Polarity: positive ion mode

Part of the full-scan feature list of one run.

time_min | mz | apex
0.34 | 158.957 | 7.3e1
0.38 | 158.960 | 8.4e1
0.49 | 158.959 | 8.2e1
0.70 | 641.866 | 1.7e2
0.70 | 270.943 | 6.7e1
0.71 | 182.958 | 3.9e2
0.71 | 140.958 | 3.4e2
0.71 | 111.006 | 3.2e2
0.71 | 640.871 | 2.1e2
0.71 | 669.820 | 1.9e2
0.71 | 671.824 | 1.9e2
0.71 | 413.875 | 1.7e2
0.71 | 639.874 | 1.7e2
0.71 | 638.872 | 1.7e2
0.71 | 670.823 | 1.6e2
0.71 | 225.983 | 1.5e2
0.71 | 642.857 | 1.4e2
0.71 | 183.960 | 1.4e2
0.71 | 224.986 | 1.4e2
0.71 | 672.817 | 1.4e2
0.71 | 184.956 | 1.3e2
0.71 | 112.966 | 1.2e2
0.71 | 128.018 | 1.2e2
0.71 | 444.822 | 1.1e2
0.71 | 151.033 | 1.1e2
0.71 | 383.924 | 9.9e1
0.71 | 415.876 | 9.0e1
0.71 | 215.912 | 7.4e1
0.71 | 700.782 | 7.1e1
0.71 | 256.933 | 6.7e1
0.72 | 109.997 | 7.6e2
0.72 | 223.984 | 3.8e2
0.72 | 254.937 | 3.1e2
0.72 | 112.003 | 3.0e2
0.72 | 200.969 | 2.6e2
0.72 | 382.919 | 1.5e2
0.72 | 114.986 | 1.5e2
0.72 | 384.920 | 1.1e2
0.72 | 268.943 | 1.1e2
0.72 | 202.968 | 1.0e2
0.72 | 414.876 | 9.1e1
0.72 | 702.779 | 7.4e1
0.72 | 410.920 | 7.0e1
0.73 | 214.910 | 1.1e2
0.73 | 244.868 | 7.6e1
0.73 | 555.841 | 6.7e1
0.76 | 320.860 | 6.7e2
0.76 | 322.859 | 2.9e2
0.76 | 488.781 | 2.1e2
0.76 | 236.901 | 1.5e2
0.76 | 472.811 | 1.0e2
0.78 | 526.747 | 3.9e2
0.78 | 528.748 | 2.0e2
0.78 | 444.788 | 1.2e2
0.79 | 544.719 | 5.9e2
0.79 | 274.871 | 3.2e2
0.79 | 442.789 | 2.8e2
0.79 | 710.639 | 1.7e2
0.79 | 800.560 | 1.4e2
0.79 | 962.522 | 1.3e2
0.79 | 778.626 | 1.3e2
0.79 | 190.909 | 1.1e2
0.79 | 276.868 | 8.8e1
0.79 | 1220.368 | 7.2e1
0.79 | 290.839 | 2.8e3
0.79 | 206.876 | 1.6e3
0.79 | 542.718 | 1.1e3
0.79 | 292.842 | 1.0e3
0.79 | 122.920 | 1.0e3
0.79 | 458.760 | 8.7e2
0.79 | 208.880 | 5.3e2
0.79 | 460.760 | 4.5e2
0.79 | 124.921 | 2.1e2
0.79 | 626.681 | 1.6e2
0.79 | 294.840 | 1.4e2
0.79 | 546.718 | 1.4e2
0.79 | 880.557 | 1.2e2
0.79 | 784.585 | 1.2e2
0.79 | 868.546 | 1.1e2
0.81 | 112.894 | 3.4e2
0.81 | 210.965 | 1.6e2
0.82 | 175.114 | 2.2e2
0.83 | 104.098 | 6.1e2
0.83 | 185.028 | 5.2e2
0.83 | 105.109 | 8.5e1
0.84 | 133.058 | 7.8e1
0.85 | 258.106 | 8.2e1
0.85 | 130.044 | 4.6e2
0.85 | 102.052 | 1.1e2
0.86 | 148.055 | 4.5e2
0.86 | 147.073 | 3.1e2
0.86 | 104.068 | 1.1e2
0.88 | 219.023 | 1.7e2
0.90 | 138.051 | 3.2e2
0.90 | 455.109 | 3.1e2
0.91 | 293.057 | 5.9e2
0.92 | 116.066 | 3.9e2
0.93 | 543.121 | 8.1e2
0.93 | 490.172 | 2.8e2
0.93 | 384.070 | 1.4e2
0.93 | 161.090 | 7.0e1
0.94 | 348.061 | 8.8e2
0.94 | 365.098 | 4.3e2
0.94 | 276.112 | 4.2e2
0.94 | 335.057 | 3.5e2
0.94 | 263.012 | 3.0e2
0.94 | 127.036 | 2.3e2
0.94 | 343.119 | 2.1e2
0.94 | 277.103 | 1.5e2
0.94 | 145.046 | 1.5e2
0.94 | 484.108 | 1.3e2
0.94 | 1407.408 | 1.0e2
0.94 | 475.170 | 8.0e1
0.94 | 712.181 | 6.7e1
0.95 | 381.055 | 3.2e3
0.95 | 382.069 | 9.8e2
0.95 | 383.071 | 8.1e2
0.95 | 723.181 | 4.7e2
0.95 | 738.141 | 1.3e2
0.95 | 1066.298 | 7.9e1
0.96 | 643.153 | 8.6e1
0.96 | 673.158 | 6.8e1
0.96 | 460.193 | 1.1e2
0.96 | 797.109 | 8.8e1
0.96 | 859.111 | 8.6e1
0.98 | 118.083 | 1.3e2
0.99 | 516.993 | 1.2e2
1.14 | 277.964 | 7.1e1
1.19 | 276.116 | 6.7e1
1.30 | 118.084 | 1.7e2
1.31 | 484.107 | 1.5e2
1.32 | 348.060 | 9.5e2
1.42 | 150.054 | 1.3e2
1.42 | 133.030 | 9.2e1
1.50 | 169.009 | 1.1e2
1.51 | 242.985 | 1.2e2
1.53 | 437.964 | 2.4e2
1.54 | 438.972 | 2.3e2
1.54 | 129.015 | 1.9e2
1.55 | 393.976 | 2.8e2
1.55 | 111.005 | 7.1e1
1.56 | 139.000 | 2.0e2
1.66 | 130.047 | 1.1e2
1.78 | 165.050 | 3.6e2
1.78 | 123.040 | 3.3e2
1.79 | 643.158 | 2.6e2
1.80 | 322.077 | 3.4e2
1.80 | 514.115 | 7.1e1
1.80 | 330.056 | 6.9e1
1.82 | 332.130 | 1.0e2
1.83 | 113.033 | 1.0e2
1.86 | 182.074 | 6.0e2
1.87 | 165.048 | 4.9e2
1.87 | 307.073 | 3.3e2
1.87 | 147.042 | 1.1e2
1.88 | 613.148 | 3.2e2
1.88 | 136.071 | 2.8e2
1.88 | 407.992 | 1.8e2
1.88 | 123.041 | 9.6e1
1.89 | 101.021 | 2.1e2
1.89 | 289.968 | 1.2e2
1.89 | 484.113 | 9.0e1
1.89 | 346.050 | 7.8e1
1.89 | 355.071 | 7.1e1
1.95 | 348.063 | 2.5e2
1.96 | 132.097 | 3.9e2
1.97 | 269.104 | 2.9e2
1.98 | 136.058 | 2.6e2
2.04 | 152.054 | 1.3e2
2.04 | 284.097 | 8.6e1
2.04 | 133.101 | 6.8e1
2.05 | 132.094 | 5.5e2
2.05 | 133.103 | 8.9e1
2.16 | 229.151 | 9.9e1
2.19 | 261.137 | 7.1e1
2.27 | 160.073 | 7.9e1
2.30 | 538.118 | 1.1e2
2.46 | 247.126 | 7.1e1
2.47 | 158.959 | 7.9e1
2.51 | 349.987 | 1.5e2
2.55 | 120.072 | 6.3e2
2.55 | 167.086 | 1.8e2
2.55 | 121.081 | 1.3e2
2.67 | 281.146 | 9.1e1
2.71 | 220.113 | 3.6e2
2.73 | 219.129 | 1.2e2
2.74 | 158.958 | 8.5e1
2.85 | 203.135 | 7.5e1
2.93 | 475.168 | 8.8e1
3.04 | 298.091 | 2.5e2
3.05 | 501.114 | 1.0e2
3.10 | 235.139 | 2.5e2
3.13 | 157.080 | 6.9e1
3.15 | 448.185 | 3.6e2
3.20 | 205.092 | 3.3e2
3.20 | 189.069 | 1.6e2
3.20 | 205.094 | 3.2e2
3.26 | 561.229 | 2.1e2
3.36 | 231.165 | 1.4e2
3.51 | 611.152 | 9.7e1
3.60 | 581.132 | 4.3e3
3.60 | 613.134 | 6.8e1
3.61 | 580.135 | 7.5e1
3.64 | 438.185 | 1.3e2
3.65 | 177.052 | 9.6e1
3.77 | 408.172 | 1.6e2
3.78 | 595.157 | 1.4e2
3.81 | 580.128 | 1.1e2
3.81 | 584.144 | 1.0e2
3.86 | 563.129 | 1.3e2
3.86 | 634.048 | 8.3e1
3.86 | 1214.181 | 7.2e1
3.86 | 581.132 | 4.5e3
3.86 | 1161.269 | 1.2e2
3.87 | 245.182 | 1.2e2
3.87 | 422.154 | 6.7e1
3.89 | 565.138 | 3.7e3
3.89 | 547.132 | 1.1e2
3.89 | 587.121 | 6.6e1
3.91 | 233.077 | 7.0e1
3.92 | 612.154 | 4.2e3
3.92 | 1221.290 | 2.7e2
3.92 | 1275.212 | 1.5e2
3.92 | 612.909 | 1.3e2
3.92 | 633.123 | 1.1e2
3.93 | 449.098 | 3.2e2
3.93 | 610.139 | 2.3e2
3.93 | 664.060 | 2.0e2
3.93 | 643.138 | 1.7e2
3.93 | 609.125 | 1.2e2
3.93 | 666.069 | 7.1e1
3.98 | 422.157 | 7.1e1
4.00 | 595.152 | 2.4e2
4.00 | 581.137 | 1.3e2
4.06 | 565.139 | 2.9e3
4.06 | 245.181 | 1.5e2
4.06 | 587.127 | 7.8e1
4.08 | 340.065 | 6.2e2
4.08 | 730.035 | 1.7e2
4.08 | 341.076 | 1.5e2
4.08 | 434.008 | 9.4e1
4.08 | 727.189 | 9.4e1
4.09 | 787.215 | 7.8e1
4.12 | 450.103 | 7.2e2
4.13 | 448.092 | 1.1e2
4.15 | 773.172 | 8.8e1
4.15 | 618.056 | 6.6e1
4.16 | 565.134 | 4.8e3
4.16 | 566.145 | 1.9e3
4.17 | 547.133 | 2.0e2
4.17 | 587.129 | 1.1e2
4.26 | 236.174 | 4.8e2
4.28 | 1211.282 | 8.8e1
4.29 | 595.123 | 7.4e3
4.29 | 596.158 | 4.3e3
4.29 | 433.106 | 4.8e2
4.29 | 648.068 | 2.7e2
4.29 | 649.075 | 2.0e2
4.29 | 1242.218 | 1.9e2
4.29 | 617.138 | 1.7e2
4.34 | 480.214 | 4.7e2
4.38 | 779.170 | 7.9e1
4.39 | 757.182 | 6.1e3
4.39 | 565.144 | 2.1e2
4.41 | 787.194 | 3.0e3
4.41 | 647.148 | 1.5e2
4.42 | 625.136 | 8.3e3
4.42 | 626.171 | 4.3e3
4.42 | 463.114 | 2.3e2
4.42 | 678.077 | 2.0e2
4.42 | 1302.250 | 1.2e2
4.43 | 482.226 | 3.1e2
4.43 | 679.084 | 1.7e2
4.46 | 480.212 | 4.7e2
4.52 | 158.959 | 1.2e2
4.52 | 683.134 | 6.9e2
4.52 | 653.126 | 9.2e1
4.52 | 596.155 | 7.1e1
4.54 | 279.165 | 7.4e1
4.56 | 433.103 | 5.8e2
4.63 | 347.161 | 1.6e2
4.64 | 669.153 | 6.6e1
4.65 | 311.122 | 1.3e2
4.65 | 323.120 | 9.4e1
4.65 | 543.172 | 8.0e1
4.66 | 503.182 | 4.5e2
4.66 | 757.186 | 3.5e2
4.66 | 538.216 | 1.0e2
4.66 | 593.138 | 7.5e1
4.67 | 757.181 | 4.2e2
4.68 | 787.195 | 9.2e1
4.68 | 147.041 | 1.9e2
4.72 | 463.112 | 6.1e2
4.73 | 449.099 | 3.1e2
4.77 | 479.111 | 1.1e2
4.85 | 147.042 | 8.4e1
4.85 | 801.210 | 4.8e3
4.85 | 177.051 | 7.2e1
4.85 | 763.164 | 7.0e1
4.86 | 741.189 | 4.5e3
4.86 | 331.076 | 3.3e2
4.87 | 771.187 | 9.5e3
4.87 | 772.203 | 3.5e3
4.87 | 793.178 | 1.2e2
4.87 | 494.128 | 8.4e1
4.88 | 775.191 | 1.4e2
4.88 | 825.120 | 1.3e2
4.91 | 655.174 | 2.6e2
4.98 | 671.168 | 8.2e1
5.03 | 639.179 | 9.9e2
5.06 | 609.170 | 7.4e1
5.09 | 577.146 | 2.2e2
5.12 | 625.166 | 2.0e2
5.12 | 741.188 | 5.2e2
5.16 | 801.212 | 9.1e1
5.17 | 771.198 | 3.7e2
5.23 | 353.080 | 2.9e2
5.26 | 859.176 | 3.0e2
5.29 | 985.241 | 6.8e2
5.29 | 592.044 | 8.2e1
5.29 | 493.114 | 3.8e3
5.30 | 985.247 | 7.7e2
5.30 | 1039.149 | 9.4e1
5.30 | 331.078 | 8.0e1
5.31 | 492.114 | 9.1e1
5.31 | 829.172 | 8.5e1
5.33 | 463.117 | 2.6e2
5.34 | 507.105 | 7.5e1
5.44 | 158.959 | 1.3e2
5.46 | 659.180 | 8.0e1
5.51 | 831.215 | 2.1e2
5.51 | 493.125 | 3.0e2
5.52 | 494.135 | 7.9e1
5.53 | 689.194 | 4.6e2
5.54 | 690.194 | 1.9e2
5.68 | 801.209 | 1.9e2
5.72 | 689.198 | 4.9e2
5.77 | 411.033 | 2.3e2
6.62 | 130.964 | 7.1e1
6.72 | 128.951 | 7.5e1
7.01 | 113.963 | 7.5e1
7.01 | 130.966 | 7.3e1
7.09 | 527.148 | 1.1e2
7.15 | 275.195 | 3.7e2
7.15 | 351.207 | 3.2e2
7.15 | 293.207 | 2.2e2
7.15 | 710.356 | 1.2e2
7.15 | 711.362 | 9.1e1
7.15 | 364.129 | 1.5e2
7.15 | 195.133 | 1.0e2
7.16 | 195.137 | 9.3e1
7.29 | 527.150 | 6.9e1
7.37 | 130.964 | 7.1e1
7.37 | 128.950 | 7.5e1
7.43 | 113.962 | 7.9e1
7.43 | 128.949 | 7.6e1
7.55 | 366.146 | 6.6e1
7.56 | 353.223 | 3.4e2
7.56 | 385.164 | 7.5e1
7.57 | 295.223 | 2.2e2
7.57 | 714.390 | 1.5e2
7.57 | 195.135 | 1.4e2
7.58 | 277.212 | 1.5e2
7.58 | 354.233 | 7.0e1
7.59 | 266.056 | 8.6e1
7.67 | 598.300 | 1.0e2
7.67 | 482.223 | 8.5e1
7.67 | 269.079 | 7.6e1
7.67 | 599.313 | 6.6e1
7.68 | 179.140 | 2.2e2
7.68 | 161.130 | 1.6e2
7.68 | 238.063 | 1.2e2
7.68 | 279.089 | 9.1e1
7.76 | 279.086 | 6.8e1
7.89 | 638.231 | 6.8e1
7.91 | 549.301 | 1.4e2
7.92 | 549.294 | 1.1e2
7.93 | 186.954 | 7.9e1
7.94 | 128.950 | 7.4e1
8.14 | 130.966 | 7.0e1
8.20 | 158.959 | 1.7e2
8.28 | 130.964 | 8.2e1
8.48 | 128.951 | 7.1e1
8.57 | 186.955 | 7.5e1
8.57 | 128.949 | 7.4e1
8.58 | 130.963 | 6.7e1
8.74 | 130.965 | 6.9e1
8.95 | 186.956 | 6.6e1
9.01 | 409.156 | 1.8e2
9.03 | 418.217 | 1.8e2
9.06 | 387.174 | 4.0e2
9.09 | 128.950 | 7.8e1
9.11 | 432.233 | 9.9e1
9.28 | 388.182 | 9.4e1
9.28 | 432.230 | 9.0e1
9.38 | 186.953 | 6.7e1
9.79 | 113.961 | 6.8e1
9.82 | 158.959 | 1.4e2
10.00 | 113.962 | 7.0e1
10.45 | 353.264 | 9.7e1
